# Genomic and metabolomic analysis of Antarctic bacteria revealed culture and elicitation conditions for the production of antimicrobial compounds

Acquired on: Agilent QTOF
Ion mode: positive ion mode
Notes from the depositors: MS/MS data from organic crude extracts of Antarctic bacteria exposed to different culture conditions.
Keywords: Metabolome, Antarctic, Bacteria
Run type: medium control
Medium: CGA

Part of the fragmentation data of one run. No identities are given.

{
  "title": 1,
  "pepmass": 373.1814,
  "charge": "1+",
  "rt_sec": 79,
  "ions": [[72.0817,13],[132.0738,4],[227.0322,7],[231.1500,6],[243.9666,5],[253.0459,14],[258.1421,6],[286.1295,5],[301.1606,2],[301.9722,4],[317.1241,7],[373.1823,100]]
}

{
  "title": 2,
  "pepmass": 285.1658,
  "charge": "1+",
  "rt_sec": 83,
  "ions": [[76.9926,6],[135.0191,11],[150.1165,11],[159.0879,3],[193.1026,34],[194.1102,8],[195.1111,5],[195.1368,1],[199.0507,22],[243.0255,4],[267.1136,15],[269.1038,9],[285.1661,100]]
}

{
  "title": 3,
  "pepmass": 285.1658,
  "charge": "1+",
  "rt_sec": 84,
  "ions": [[169.9954,3],[172.8921,1],[215.0339,2],[216.1365,2],[226.1199,3],[285.1661,100]]
}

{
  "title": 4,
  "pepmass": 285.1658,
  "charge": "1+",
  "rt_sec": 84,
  "ions": [[81.9650,16],[97.0128,33],[116.0131,34],[117.0138,17],[119.1064,2],[129.0511,46],[154.1779,4],[166.0059,5],[169.8728,30],[210.0282,7],[215.0821,19],[231.1077,16],[246.1581,9],[285.1662,100]]
}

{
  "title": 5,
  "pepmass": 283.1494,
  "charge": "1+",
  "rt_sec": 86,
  "ions": [[74.0585,8],[111.9782,3],[112.9647,12],[132.0116,2],[182.0997,4],[193.1098,8],[211.0972,11],[265.2302,16],[283.1471,100]]
}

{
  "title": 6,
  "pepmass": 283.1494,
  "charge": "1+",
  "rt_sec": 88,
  "ions": [[107.0899,5],[110.0678,8],[112.0406,25],[124.0704,8],[128.0336,5],[138.0890,27],[164.1176,9],[165.1225,16],[210.0544,24],[224.0658,7],[240.1299,7],[266.1600,3],[283.1498,100]]
}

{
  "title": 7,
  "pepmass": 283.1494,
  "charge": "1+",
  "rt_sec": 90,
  "ions": [[131.0081,1],[166.0796,2],[183.1555,1],[197.1149,1],[203.1155,6],[208.1327,1],[211.1275,4],[214.9883,3],[239.1954,7],[254.0824,1],[259.0490,7],[266.0577,7],[266.9967,15],[267.2326,1],[268.0613,2],[268.8916,6],[283.1492,100]]
}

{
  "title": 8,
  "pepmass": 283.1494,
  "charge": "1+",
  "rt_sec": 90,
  "ions": [[55.0200,18],[57.0680,37],[58.0626,70],[68.0005,32],[69.0657,77],[70.9556,34],[79.0504,21],[110.0582,59],[130.0607,89],[136.0399,54],[137.0779,74],[139.0737,18],[168.0968,31],[170.0707,55],[178.9631,23],[224.0932,100],[251.9638,16],[255.0878,17]]
}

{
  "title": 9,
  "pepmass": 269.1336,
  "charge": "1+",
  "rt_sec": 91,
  "ions": [[69.0736,5],[102.0503,1],[123.0774,2],[154.0736,5],[158.0523,6],[196.0695,3],[198.0127,3],[200.1448,6],[215.0983,2],[215.1177,2],[231.1279,4],[233.1297,3],[241.1215,3],[243.0914,4],[251.1165,2],[252.1162,3],[254.1354,2],[269.1332,100]]
}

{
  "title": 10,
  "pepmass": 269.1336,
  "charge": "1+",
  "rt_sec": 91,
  "ions": [[96.0743,55],[97.0649,24],[121.0834,27],[127.0190,32],[128.1070,78],[131.0589,34],[135.0428,34],[137.0203,58],[141.0654,34],[148.0435,42],[177.0901,98],[188.1345,26],[199.0893,34],[210.0955,28],[241.0691,25],[244.1211,28],[252.2277,31],[269.1332,100]]
}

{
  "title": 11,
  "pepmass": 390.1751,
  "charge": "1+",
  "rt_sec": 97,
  "ions": [[59.0605,43],[66.0304,74],[67.0034,57],[81.0182,37],[86.0570,80],[96.0774,47],[103.0571,41],[130.0676,60],[137.1141,54],[177.1657,60],[179.1552,35],[202.0831,70],[217.9540,33],[251.1182,40],[258.1226,45],[278.1065,36],[335.1699,36],[347.2126,100]]
}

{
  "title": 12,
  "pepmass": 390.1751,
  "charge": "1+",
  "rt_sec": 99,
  "ions": [[70.0659,14],[101.0560,16],[138.0550,4],[154.0796,7],[156.0816,8],[177.1152,11],[230.0693,5],[247.1270,4],[266.1043,8],[267.1513,10],[309.1176,2],[333.1724,6],[346.1355,17],[372.1441,9],[374.2349,10],[376.2516,6],[387.9447,4],[390.1805,100]]
}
